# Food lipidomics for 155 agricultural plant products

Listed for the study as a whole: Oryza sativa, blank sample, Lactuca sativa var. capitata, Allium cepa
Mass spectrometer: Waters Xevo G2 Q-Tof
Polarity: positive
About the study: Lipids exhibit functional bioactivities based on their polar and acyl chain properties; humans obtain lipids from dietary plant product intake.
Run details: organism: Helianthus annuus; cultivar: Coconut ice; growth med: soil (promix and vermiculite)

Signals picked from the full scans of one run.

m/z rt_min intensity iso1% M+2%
695.467 12.71 6.2e2 - -
719.455 12.71 5.0e2 26 -
672.483 12.71 3.7e2 - -
715.512 12.71 6.2e2 - -
758.550 12.71 3.2e2 - -
190.958 12.71 7.4e2 - -
111.090 12.71 5.8e2 - -
710.496 12.72 4.0e2 - -
692.524 12.72 6.1e2 - -
111.095 12.72 5.3e2 - -
710.483 12.72 4.6e2 - -
170.124 12.73 9.2e2 15 -
691.504 12.73 9.2e2 - -
391.283 12.73 7.4e2 - -
713.497 12.74 8.0e2 - -
147.930 12.74 7.1e2 - -
149.028 12.74 3.8e2 - -
118.087 12.75 4.2e2 - -
673.469 12.75 6.0e2 - -
597.487 12.75 4.0e2 - -
118.088 12.76 3.6e2 - -
170.132 12.76 9.6e2 16 -
719.469 12.76 5.5e2 - -
712.483 12.77 1.1e3 - -
697.474 12.77 4.4e2 - -
169.137 12.77 3.5e2 - -
183.149 12.78 7.1e2 - -
692.518 12.78 4.8e2 - -
149.028 12.78 3.9e2 - -
715.530 12.78 3.7e2 - -
149.932 12.78 9.0e2 - -
712.492 12.79 1.2e3 - -
188.959 12.79 8.1e2 - -
696.473 12.79 3.4e2 - -
765.503 12.80 4.3e2 - -
697.467 12.80 5.0e2 - -
673.485 12.80 3.5e2 - -
190.961 12.81 1.1e3 - -
575.498 12.81 5.1e2 - -
199.168 12.82 3.4e2 - -
671.459 12.82 3.1e2 - -
716.526 12.82 5.5e2 - -
717.445 12.82 3.5e2 - -
695.468 12.83 6.8e2 - -
674.471 12.83 3.3e2 - -
158.153 12.84 3.9e2 - -
713.488 12.84 3.8e2 - -
129.099 12.84 3.6e2 - -
691.509 12.84 6.7e2 - -
575.508 12.84 4.2e2 - -
688.484 12.85 7.6e2 48 -
118.087 12.85 4.1e2 - -
149.023 12.86 4.8e2 - -
713.499 12.87 6.2e2 - -
190.958 12.87 6.0e2 - -
715.515 12.87 4.7e2 - -
111.093 12.88 4.0e2 - -
149.930 12.89 7.9e2 - -
186.045 12.89 4.5e2 - -
717.526 12.89 6.2e2 - -
169.132 12.90 3.3e2 - -
118.084 12.90 3.3e2 - -
716.512 12.90 4.3e2 - -
188.957 12.90 6.4e2 - -
691.517 12.90 5.1e2 - -
892.531 12.91 3.2e2 - -
144.985 12.91 4.5e2 - -
159.033 12.95 7.0e2 - -
186.047 12.95 5.8e2 - -
118.086 12.96 5.3e2 - -
688.487 12.96 3.5e2 - -
691.520 12.97 4.6e2 - -
205.074 12.97 3.7e2 - -
714.510 12.98 7.3e2 - -
190.959 12.98 6.2e2 - -
713.500 12.98 5.4e2 - -
188.961 12.99 5.9e2 - -
188.953 12.99 4.0e2 - -
167.013 13.00 3.2e2 - -
186.043 13.01 5.9e2 - -
207.155 13.01 3.6e2 - -
149.026 13.01 3.2e2 - -
712.499 13.02 5.0e2 - -
200.054 13.03 4.8e2 - -
144.985 13.04 8.0e2 - -
146.985 13.05 4.3e2 - -
692.537 13.05 3.7e2 - -
188.962 13.05 8.5e2 - -
200.059 13.05 4.9e2 - -
171.148 13.07 3.8e2 - -
690.513 13.08 4.4e2 - -
147.933 13.10 7.7e2 - -
200.064 13.11 4.2e2 - -
712.483 13.12 4.7e2 - -
714.494 13.12 3.8e2 - -
190.960 13.13 9.1e2 - -
118.087 13.14 4.9e2 - -
167.013 13.14 3.7e2 - -
188.955 13.14 6.9e2 - -
149.932 13.15 8.6e2 - -
186.046 13.15 4.8e2 - -
103.955 13.16 3.6e2 - -
712.482 13.17 4.0e2 - -
715.491 13.18 5.9e2 - -
103.958 13.21 3.2e2 - -
170.128 13.21 5.2e2 - -
190.953 13.22 4.2e2 - -
118.086 13.22 6.0e2 - -
190.957 13.25 4.8e2 - -
170.131 13.27 5.3e2 - -
105.954 13.31 5.6e2 - -
190.956 13.32 7.6e2 - -
171.150 13.32 3.7e2 - -
190.960 13.32 5.6e2 - -
118.087 13.33 4.8e2 - -
145.984 13.34 4.1e2 - -
188.959 13.34 1.1e3 - -
170.125 13.37 6.8e2 - -
103.955 13.37 7.3e2 - -
147.935 13.37 6.4e2 - -
182.988 13.37 5.1e2 - -
207.165 13.40 3.8e2 - -
188.959 13.41 6.9e2 - -
149.931 13.43 8.2e2 - -
147.931 13.43 6.6e2 - -
118.087 13.43 5.2e2 - -
105.954 13.43 3.4e2 - -
190.957 13.45 7.8e2 - -
190.963 13.46 4.1e2 - -
190.956 13.48 6.7e2 - -
170.131 13.50 5.2e2 - -
146.983 13.50 1.4e3 - -
149.929 13.52 5.8e2 - -
391.272 13.52 3.6e2 - -
103.953 13.53 4.0e2 - -
190.958 13.55 5.2e2 - -
103.956 13.56 3.9e2 - -
103.959 13.56 4.4e2 - -
149.932 13.57 8.4e2 - -
118.083 13.57 3.5e2 - -
170.128 13.59 7.7e2 - -
149.930 13.59 8.0e2 - -
190.958 13.61 8.0e2 - -
103.957 13.65 7.9e2 - -
118.089 13.65 7.3e2 - -
147.933 13.66 8.5e2 - -
111.091 13.66 3.6e2 - -
149.927 13.67 4.6e2 - -
170.133 13.67 3.3e2 - -
149.934 13.68 5.2e2 - -
248.164 13.69 3.1e2 - -
171.153 13.69 3.9e2 - -
188.962 13.70 5.3e2 - -
118.083 13.70 4.6e2 - -
103.959 13.71 4.1e2 - -
149.929 13.73 9.5e2 - -
139.051 13.73 3.9e2 - -
170.128 13.73 4.4e2 - -
188.955 13.74 6.3e2 - -
190.954 13.76 7.2e2 - -
149.933 13.76 7.1e2 - -
170.133 13.77 4.1e2 - -
105.955 13.77 3.4e2 - -
188.959 13.78 8.2e2 - -
147.931 13.80 1.1e3 - -
118.087 13.81 6.0e2 - -
149.936 13.83 5.0e2 - -
114.093 13.84 3.7e2 - -
190.959 13.84 6.5e2 - -
197.001 13.84 3.8e2 - -
170.130 13.85 4.9e2 - -
190.955 13.87 4.6e2 - -
197.010 13.88 3.7e2 - -
103.956 13.89 6.5e2 - -
170.129 13.94 5.5e2 - -
118.088 13.95 5.0e2 - -
170.130 13.95 5.6e2 - -
197.002 13.95 4.8e2 - -
147.933 13.98 9.1e2 - -
103.954 14.00 3.4e2 - -
171.151 14.01 3.4e2 - -
190.957 14.04 7.7e2 - -
103.955 14.04 3.3e2 - -
182.981 14.06 3.4e2 - -
170.125 14.06 3.3e2 - -
188.954 14.08 7.7e2 - -
391.284 14.08 4.1e2 - -
182.986 14.08 3.6e2 - -
103.950 14.08 3.4e2 - -
118.088 14.09 6.3e2 - -
188.958 14.10 7.4e2 - -
129.100 14.10 4.1e2 - -
146.978 14.13 7.2e2 - -
171.149 14.15 4.0e2 - -
103.958 14.16 3.2e2 - -
118.086 14.17 6.5e2 - -
149.932 14.18 9.2e2 - -
147.930 14.18 8.0e2 - -
188.957 14.22 6.8e2 - -
103.951 14.22 3.3e2 - -
